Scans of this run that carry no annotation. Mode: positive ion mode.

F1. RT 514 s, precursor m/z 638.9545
| peak_mz | int |
| ---: | ---: |
| 325.1976 | 100 |
| 337.1015 | 74 |
| 309.2795 | 39 |
| 117.0905 | 34 |
| 175.1326 | 30 |
| 310.2836 | 26 |
| 447.2874 | 25 |
| 563.3729 | 24 |
| 338.1046 | 20 |
| 505.3391 | 19 |
| 389.2502 | 19 |
| 621.4257 | 18 |
| 331.2129 | 17 |
| 387.2368 | 16 |
| 157.1179 | 15 |
| 637.4034 | 15 |
| 313.1982 | 15 |
| 233.1750 | 14 |
| 635.4941 | 14 |
| 371.2251 | 13 |

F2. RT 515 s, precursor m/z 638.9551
| peak_mz | int |
| ---: | ---: |
| 325.1981 | 100 |
| 117.0887 | 52 |
| 337.1031 | 50 |
| 175.1308 | 47 |
| 505.3265 | 41 |
| 309.2785 | 38 |
| 447.2943 | 37 |
| 389.2509 | 35 |
| 563.3774 | 30 |
| 255.1545 | 25 |
| 157.1013 | 25 |
| 371.2392 | 24 |
| 637.4165 | 21 |
| 115.0726 | 20 |
| 326.2009 | 20 |
| 621.4351 | 19 |
| 99.0815 | 19 |
| 331.2029 | 18 |
| 215.1434 | 17 |
| 186.1253 | 17 |
| 447.2538 | 16 |

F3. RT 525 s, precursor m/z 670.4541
| peak_mz | int |
| ---: | ---: |
| 670.4551 | 100 |
| 117.0897 | 3 |
| 667.5061 | 2 |
| 365.1302 | 2 |
| 667.4163 | 2 |
| 389.2490 | 2 |
| 175.1335 | 2 |
| 325.2008 | 1 |
| 447.2976 | 1 |
| 621.4103 | 1 |
| 667.3709 | 1 |
| 668.5125 | 1 |
| 331.2087 | 1 |
| 668.4198 | 1 |
| 563.3690 | 1 |
| 505.3482 | 1 |

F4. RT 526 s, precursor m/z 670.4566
| peak_mz | int |
| ---: | ---: |
| 670.4558 | 100 |
| 389.2524 | 2 |
| 447.2940 | 2 |
| 505.3352 | 2 |
| 175.1331 | 1 |
| 117.0905 | 1 |
| 667.4042 | 1 |
| 365.1352 | 1 |
| 313.2000 | 1 |
| 621.4208 | 1 |
| 325.1980 | 1 |
| 667.5031 | 1 |
| 233.1760 | 1 |
| 366.1402 | 1 |
| 564.3815 | 1 |
| 668.4066 | 1 |

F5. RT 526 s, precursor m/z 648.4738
| peak_mz | int |
| ---: | ---: |
| 337.1042 | 100 |
| 338.1067 | 13 |
| 117.0918 | 12 |
| 108.0859 | 8 |
| 175.1337 | 7 |
| 157.1214 | 4 |
| 115.0759 | 4 |
| 645.4892 | 4 |
| 233.1757 | 3 |
| 87.0444 | 3 |
| 99.0785 | 3 |
| 137.1067 | 3 |

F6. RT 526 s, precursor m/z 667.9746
| peak_mz | int |
| ---: | ---: |
| 447.2953 | 100 |
| 389.2520 | 96 |
| 505.3344 | 95 |
| 621.4233 | 86 |
| 365.1353 | 68 |
| 117.0897 | 65 |
| 325.1951 | 63 |
| 175.1328 | 56 |
| 664.4599 | 56 |
| 665.4850 | 45 |
| 313.1958 | 43 |
| 233.1747 | 41 |
| 390.2529 | 40 |
| 186.1219 | 38 |
| 115.0789 | 36 |
| 331.2069 | 32 |
| 448.2937 | 30 |
| 563.3746 | 29 |
| 371.2391 | 28 |
| 665.4033 | 28 |
| 506.3362 | 27 |
| 366.1383 | 23 |

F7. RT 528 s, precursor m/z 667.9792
| peak_mz | int |
| ---: | ---: |
| 447.2947 | 100 |
| 505.3330 | 74 |
| 117.0904 | 67 |
| 365.1370 | 59 |
| 563.3804 | 58 |
| 389.2463 | 52 |
| 325.2018 | 52 |
| 175.1317 | 50 |
| 233.1759 | 39 |
| 665.4917 | 35 |
| 157.0979 | 35 |
| 621.4150 | 31 |
| 665.4443 | 31 |
| 313.2002 | 30 |
| 564.3785 | 29 |
| 186.1257 | 28 |
| 157.1221 | 26 |
| 115.0761 | 24 |
| 332.2188 | 24 |
| 664.4825 | 22 |
| 666.4767 | 20 |
| 429.2825 | 20 |
| 448.2921 | 19 |
| 331.2152 | 19 |

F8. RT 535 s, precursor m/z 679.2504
| peak_mz | int |
| ---: | ---: |
| 365.1351 | 100 |
| 337.1037 | 53 |
| 366.1387 | 19 |
| 338.1096 | 9 |
| 108.0865 | 5 |
| 117.0898 | 5 |
| 175.1329 | 4 |
| 677.4128 | 4 |
| 367.1430 | 3 |
| 157.1187 | 2 |
| 87.0437 | 2 |

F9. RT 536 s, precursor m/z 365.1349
| peak_mz | int |
| ---: | ---: |
| 365.1350 | 100 |
| 365.1954 | 5 |

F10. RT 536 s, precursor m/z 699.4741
| peak_mz | int |
| ---: | ---: |
| 699.4739 | 100 |
| 117.0915 | 2 |
| 447.2886 | 1 |
| 233.1767 | 1 |
| 99.0808 | 1 |
| 337.1113 | 1 |
| 175.1324 | 1 |
| 229.0212 | 1 |
| 697.4841 | 1 |
| 505.3360 | 1 |
| 621.4103 | 1 |
| 389.2565 | 1 |
| 429.2808 | 1 |
| 679.4550 | 1 |
| 331.2090 | 1 |
| 186.1261 | 1 |
| 448.2947 | 1 |
| 311.2890 | 1 |
| 384.3220 | 1 |
| 401.3507 | 1 |

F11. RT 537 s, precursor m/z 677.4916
| peak_mz | int |
| ---: | ---: |
| 365.1353 | 100 |
| 337.1028 | 51 |
| 366.1390 | 17 |
| 117.0904 | 13 |
| 175.1312 | 8 |
| 108.0851 | 8 |
| 115.0754 | 6 |
| 338.1079 | 5 |
| 157.1196 | 5 |
| 87.0432 | 4 |
| 233.1706 | 4 |
| 137.1061 | 3 |
| 367.1410 | 2 |
| 675.4662 | 2 |

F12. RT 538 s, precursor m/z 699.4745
| peak_mz | int |
| ---: | ---: |
| 699.4747 | 100 |
| 563.3805 | 2 |
| 117.0910 | 2 |
| 389.2480 | 1 |
| 447.2915 | 1 |
| 505.3330 | 1 |
| 175.1329 | 1 |
| 157.1017 | 1 |
| 621.4167 | 1 |
| 331.2074 | 1 |
| 679.4633 | 1 |
| 337.1045 | 1 |
| 233.1747 | 1 |
| 696.9705 | 1 |
| 697.4240 | 1 |
| 622.4271 | 1 |
| 459.3240 | 1 |

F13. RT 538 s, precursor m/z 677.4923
| peak_mz | int |
| ---: | ---: |
| 365.1346 | 100 |
| 337.1039 | 50 |
| 366.1402 | 21 |
| 108.0859 | 17 |
| 175.1315 | 16 |
| 117.0901 | 14 |
| 338.1086 | 11 |
| 157.1225 | 9 |
| 115.0753 | 8 |
| 137.1048 | 7 |
| 233.1723 | 5 |
| 87.0449 | 5 |
| 99.0808 | 4 |
| 166.1281 | 4 |
| 309.2238 | 3 |
| 425.3104 | 2 |
| 59.0522 | 2 |

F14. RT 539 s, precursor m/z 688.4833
| peak_mz | int |
| ---: | ---: |
| 117.0906 | 100 |
| 447.2926 | 78 |
| 389.2488 | 71 |
| 505.3311 | 66 |
| 175.1323 | 59 |
| 563.3758 | 56 |
| 621.4194 | 39 |
| 679.4576 | 39 |
| 313.1982 | 37 |
| 564.3828 | 22 |
| 157.1221 | 22 |
| 233.1734 | 21 |
| 506.3370 | 21 |
| 331.2086 | 20 |
| 390.2508 | 20 |
| 186.1230 | 20 |
| 371.2419 | 20 |
| 448.2981 | 19 |
| 115.0746 | 18 |
| 680.4627 | 18 |
| 99.0806 | 15 |
| 157.1042 | 15 |
| 622.4207 | 13 |
| 87.0441 | 12 |
| 255.1539 | 11 |
| 561.3586 | 10 |
| 487.3242 | 10 |
| 619.4013 | 9 |

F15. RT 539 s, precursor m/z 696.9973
| peak_mz | int |
| ---: | ---: |
| 389.2521 | 100 |
| 447.2925 | 85 |
| 157.1045 | 69 |
| 563.3754 | 69 |
| 117.0910 | 66 |
| 505.3326 | 66 |
| 621.4157 | 61 |
| 175.1306 | 54 |
| 679.4587 | 51 |
| 233.1725 | 38 |
| 186.1259 | 38 |
| 313.1970 | 37 |
| 459.3261 | 33 |
| 108.0864 | 33 |
| 693.4681 | 33 |
| 215.1460 | 31 |
| 337.1023 | 30 |
| 506.3380 | 30 |
| 115.0741 | 28 |
| 291.2118 | 27 |
| 390.2556 | 27 |
| 694.4544 | 26 |
| 695.4783 | 25 |
| 255.1539 | 24 |
| 564.3828 | 23 |
| 311.2961 | 23 |
| 680.4563 | 23 |
| 429.2726 | 23 |

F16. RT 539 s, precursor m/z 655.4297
| peak_mz | int |
| ---: | ---: |
| 655.4297 | 100 |
| 337.1031 | 47 |
| 338.1066 | 44 |
| 339.1092 | 8 |
| 632.9297 | 4 |
| 421.2291 | 3 |
| 632.4303 | 3 |
| 311.2937 | 2 |
| 387.2324 | 2 |
| 87.0423 | 2 |
| 652.7326 | 2 |
| 115.0738 | 2 |
| 633.4223 | 2 |
| 507.2873 | 2 |
| 652.4094 | 2 |

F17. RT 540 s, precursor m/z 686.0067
| peak_mz | int |
| ---: | ---: |
| 447.2939 | 100 |
| 505.3353 | 90 |
| 389.2507 | 85 |
| 117.0908 | 78 |
| 563.3768 | 76 |
| 175.1322 | 76 |
| 679.4579 | 56 |
| 331.2062 | 55 |
| 621.4167 | 54 |
| 233.1747 | 47 |
| 157.1038 | 40 |
| 157.1190 | 38 |
| 115.0747 | 36 |
| 313.1982 | 33 |
| 186.1227 | 29 |
| 622.4203 | 27 |
| 561.3529 | 24 |
| 371.2392 | 23 |
| 390.2541 | 21 |
| 564.3782 | 21 |
| 448.2960 | 21 |
| 506.3320 | 21 |
| 291.2136 | 17 |
| 255.1555 | 16 |
| 99.0818 | 15 |
| 329.1906 | 15 |
| 680.4706 | 15 |
| 545.3700 | 14 |

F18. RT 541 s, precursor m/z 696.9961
| peak_mz | int |
| ---: | ---: |
| 117.0909 | 100 |
| 389.2515 | 76 |
| 505.3339 | 73 |
| 447.2868 | 67 |
| 563.3728 | 65 |
| 175.1322 | 63 |
| 331.2097 | 62 |
| 693.4585 | 53 |
| 621.4192 | 49 |
| 695.4532 | 38 |
| 186.1223 | 36 |
| 679.4604 | 34 |
| 233.1722 | 34 |
| 694.4501 | 34 |
| 157.1207 | 34 |
| 337.1039 | 32 |
| 384.3215 | 32 |
| 313.1985 | 32 |
| 371.2395 | 27 |
| 291.2047 | 24 |
| 506.3324 | 22 |
| 244.1643 | 21 |
| 176.1398 | 21 |
| 448.2881 | 18 |
| 59.0520 | 17 |
| 564.3787 | 17 |
| 115.0739 | 17 |
| 311.2916 | 17 |

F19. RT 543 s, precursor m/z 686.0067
| peak_mz | int |
| ---: | ---: |
| 115.0749 | 100 |
| 447.2912 | 58 |
| 389.2509 | 55 |
| 505.3334 | 50 |
| 117.0905 | 48 |
| 679.4575 | 39 |
| 563.3726 | 36 |
| 387.2354 | 29 |
| 621.4189 | 27 |
| 313.1965 | 26 |
| 233.1741 | 25 |
| 157.1214 | 24 |
| 445.2759 | 23 |
| 175.1305 | 23 |
| 371.2352 | 21 |
| 311.1831 | 21 |
| 561.3567 | 21 |
| 503.3153 | 20 |
| 185.1179 | 20 |
| 186.1239 | 17 |
| 99.0798 | 16 |
| 677.4422 | 16 |
| 622.4291 | 15 |
| 331.2073 | 14 |
| 390.2567 | 13 |
| 329.1923 | 13 |
| 81.0311 | 13 |
| 506.3376 | 13 |

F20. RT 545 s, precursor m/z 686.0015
| peak_mz | int |
| ---: | ---: |
| 115.0750 | 100 |
| 117.0907 | 52 |
| 447.2936 | 45 |
| 389.2472 | 38 |
| 505.3330 | 35 |
| 387.2333 | 32 |
| 563.3750 | 30 |
| 382.3877 | 29 |
| 684.4528 | 29 |
| 503.3209 | 27 |
| 646.6281 | 24 |
| 445.2778 | 23 |
| 175.1302 | 23 |
| 679.4642 | 22 |
| 621.4161 | 20 |
| 99.0791 | 20 |
| 311.1823 | 19 |
| 157.1201 | 17 |
| 157.1069 | 15 |
| 233.1738 | 15 |
| 313.1994 | 15 |
| 381.3836 | 13 |
| 647.6316 | 13 |
| 561.3506 | 12 |
| 619.4003 | 12 |
| 504.3252 | 11 |
| 321.0609 | 11 |
| 173.1174 | 10 |

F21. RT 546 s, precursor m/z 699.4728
| peak_mz | int |
| ---: | ---: |
| 699.4741 | 100 |
| 384.3265 | 23 |
| 401.3525 | 10 |
| 665.5944 | 9 |
| 385.3279 | 6 |
| 697.4609 | 4 |
| 697.9586 | 3 |
| 666.5974 | 2 |
| 157.1025 | 2 |
| 402.3604 | 2 |
| 355.3007 | 2 |
| 117.0903 | 2 |
| 679.4625 | 2 |
| 175.1309 | 2 |
| 621.4196 | 2 |
| 337.1024 | 2 |
| 447.2901 | 2 |
| 133.0887 | 1 |
| 505.3242 | 1 |
| 185.1193 | 1 |
| 389.2495 | 1 |
| 186.1242 | 1 |
| 563.3801 | 1 |
| 331.2073 | 1 |
| 115.0704 | 1 |

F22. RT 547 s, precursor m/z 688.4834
| peak_mz | int |
| ---: | ---: |
| 684.9519 | 100 |
| 685.4559 | 56 |
| 115.0745 | 40 |
| 685.9562 | 18 |
| 117.0913 | 15 |
| 447.2906 | 14 |
| 445.2756 | 13 |
| 389.2503 | 12 |
| 505.3344 | 11 |
| 503.3100 | 11 |
| 561.3572 | 10 |
| 619.3903 | 9 |
| 563.3759 | 9 |
| 156.0959 | 9 |
| 175.1303 | 9 |
| 387.2394 | 8 |
| 157.1035 | 8 |
| 311.1841 | 7 |
| 684.4564 | 7 |
| 686.4536 | 7 |
| 337.1043 | 7 |
| 661.9535 | 7 |
| 621.4335 | 6 |
| 173.1189 | 6 |
| 679.4515 | 6 |
| 680.4578 | 5 |
| 233.1694 | 5 |
| 331.2034 | 5 |

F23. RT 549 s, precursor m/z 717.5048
| peak_mz | int |
| ---: | ---: |
| 447.2920 | 100 |
| 389.2508 | 88 |
| 117.0910 | 78 |
| 505.3337 | 77 |
| 175.1312 | 65 |
| 563.3788 | 65 |
| 621.4152 | 51 |
| 679.4562 | 47 |
| 233.1739 | 45 |
| 186.1236 | 36 |
| 99.0815 | 27 |
| 313.1974 | 25 |
| 157.1197 | 24 |
| 564.3759 | 24 |
| 331.2071 | 24 |
| 157.1048 | 24 |
| 448.2953 | 22 |
| 680.4597 | 21 |
| 622.4265 | 20 |
| 371.2383 | 20 |
| 506.3430 | 17 |
| 677.4412 | 16 |
| 115.0756 | 16 |
| 390.2533 | 15 |
| 429.2826 | 14 |
| 108.0871 | 14 |
| 487.3186 | 14 |
| 503.3157 | 13 |

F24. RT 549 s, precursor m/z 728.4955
| peak_mz | int |
| ---: | ---: |
| 728.4958 | 100 |
| 725.4913 | 5 |
| 725.8297 | 4 |
| 726.1641 | 4 |
| 505.3347 | 2 |
| 117.0922 | 2 |
| 724.9624 | 2 |
| 621.4193 | 2 |
| 447.2915 | 1 |
| 563.3770 | 1 |
| 186.1231 | 1 |
| 389.2498 | 1 |
| 175.1329 | 1 |
| 726.4949 | 1 |
| 679.4571 | 1 |
| 233.1734 | 1 |
| 331.2099 | 1 |
| 622.4165 | 1 |
| 564.3710 | 1 |
| 215.1461 | 1 |
| 337.1067 | 1 |
| 390.2584 | 1 |

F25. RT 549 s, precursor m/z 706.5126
| peak_mz | int |
| ---: | ---: |
| 365.1358 | 100 |
| 175.1323 | 58 |
| 117.0898 | 57 |
| 108.0856 | 49 |
| 233.1720 | 23 |
| 87.0448 | 23 |
| 366.1410 | 21 |
| 137.1062 | 21 |
| 115.0763 | 21 |
| 702.9547 | 20 |
| 157.1222 | 16 |
| 99.0812 | 14 |
| 703.5323 | 11 |
| 367.2692 | 10 |
| 703.4645 | 10 |
| 703.6332 | 9 |
| 704.5455 | 7 |
| 651.3390 | 7 |
| 204.1541 | 7 |
| 425.3058 | 6 |
| 291.2127 | 6 |
| 159.1405 | 6 |
| 59.0529 | 6 |
| 309.2269 | 5 |
| 385.3253 | 5 |
| 234.1776 | 5 |
| 166.1277 | 5 |
| 337.1013 | 5 |

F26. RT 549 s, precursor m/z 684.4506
| peak_mz | int |
| ---: | ---: |
| 684.4518 | 100 |
| 381.3833 | 14 |
| 645.6276 | 11 |
| 681.4384 | 6 |
| 680.9399 | 5 |
| 115.0752 | 5 |
| 364.3595 | 4 |
| 661.9453 | 4 |
| 366.1397 | 3 |
| 365.1353 | 3 |
| 646.6267 | 3 |
| 367.1396 | 3 |
| 661.4526 | 3 |
| 679.4550 | 3 |
| 505.3341 | 3 |
| 337.1037 | 2 |
| 295.0059 | 2 |
| 97.0638 | 2 |
| 389.2470 | 2 |
| 503.3189 | 2 |
| 621.4170 | 2 |
| 382.3894 | 2 |
| 647.6326 | 2 |
| 561.3569 | 2 |
| 339.1120 | 2 |
| 387.2281 | 1 |
| 233.1733 | 1 |
| 417.2428 | 1 |

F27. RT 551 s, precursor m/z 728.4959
| peak_mz | int |
| ---: | ---: |
| 728.4955 | 100 |
| 725.8268 | 2 |
| 725.4865 | 2 |
| 117.0920 | 2 |
| 505.3328 | 2 |
| 563.3771 | 1 |
| 726.1638 | 1 |
| 389.2535 | 1 |
| 621.4178 | 1 |
| 175.1322 | 1 |
| 447.2909 | 1 |
| 679.4631 | 1 |
| 724.9641 | 1 |
| 726.4974 | 1 |
| 313.1952 | 1 |
| 506.3407 | 1 |

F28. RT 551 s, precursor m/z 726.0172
| peak_mz | int |
| ---: | ---: |
| 447.2909 | 100 |
| 505.3329 | 98 |
| 563.3749 | 85 |
| 389.2468 | 82 |
| 117.0914 | 76 |
| 175.1303 | 65 |
| 723.3990 | 65 |
| 621.4207 | 60 |
| 679.4635 | 58 |
| 724.4659 | 51 |
| 186.1208 | 45 |
| 724.4041 | 34 |
| 313.1979 | 33 |
| 233.1742 | 29 |
| 371.2411 | 29 |
| 215.1412 | 26 |
| 680.4639 | 24 |
| 564.3750 | 23 |
| 667.3294 | 22 |
| 390.2551 | 22 |
| 506.3346 | 21 |
| 448.2971 | 21 |
| 723.5889 | 20 |
| 331.2080 | 20 |
| 622.4391 | 19 |
| 561.3589 | 19 |
| 99.0805 | 18 |

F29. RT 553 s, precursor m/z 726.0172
| peak_mz | int |
| ---: | ---: |
| 337.1048 | 100 |
| 723.3912 | 70 |
| 447.2912 | 63 |
| 389.2513 | 60 |
| 117.0910 | 58 |
| 186.1231 | 56 |
| 621.4216 | 53 |
| 563.3778 | 47 |
| 505.3325 | 46 |
| 724.4644 | 44 |
| 175.1326 | 33 |
| 679.4563 | 30 |
| 724.3898 | 25 |
| 115.0752 | 23 |
| 506.3313 | 23 |
| 313.1993 | 21 |
| 157.1036 | 20 |
| 233.1717 | 20 |
| 338.1040 | 20 |
| 487.3263 | 16 |
| 331.2084 | 15 |
| 622.4208 | 15 |
| 99.0797 | 13 |
| 390.2470 | 13 |
| 273.1823 | 12 |
| 365.1387 | 12 |
| 255.1561 | 11 |

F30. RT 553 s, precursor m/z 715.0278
| peak_mz | int |
| ---: | ---: |
| 447.2923 | 100 |
| 389.2509 | 88 |
| 505.3332 | 85 |
| 117.0903 | 79 |
| 621.4186 | 77 |
| 563.3746 | 76 |
| 175.1324 | 57 |
| 115.0744 | 49 |
| 679.4590 | 48 |
| 186.1228 | 36 |
| 313.1960 | 34 |
| 157.1215 | 34 |
| 445.2747 | 31 |
| 331.2089 | 29 |
| 233.1744 | 27 |
| 157.1038 | 26 |
| 387.2323 | 25 |
| 622.4177 | 23 |
| 506.3329 | 23 |
| 680.4655 | 23 |
| 448.2962 | 21 |
| 503.3175 | 20 |
| 371.2383 | 19 |
| 108.0871 | 19 |
| 561.3613 | 19 |
| 564.3817 | 19 |
| 255.1547 | 15 |
| 99.0799 | 13 |

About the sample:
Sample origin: Homo sapiens
Mass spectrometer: maXis
Preparation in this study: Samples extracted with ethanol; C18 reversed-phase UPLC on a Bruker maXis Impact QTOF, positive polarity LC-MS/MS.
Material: skin swab
Method: C18 RP-UPLC maXis Impact positive mode
Clinical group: healthy late preterm infant
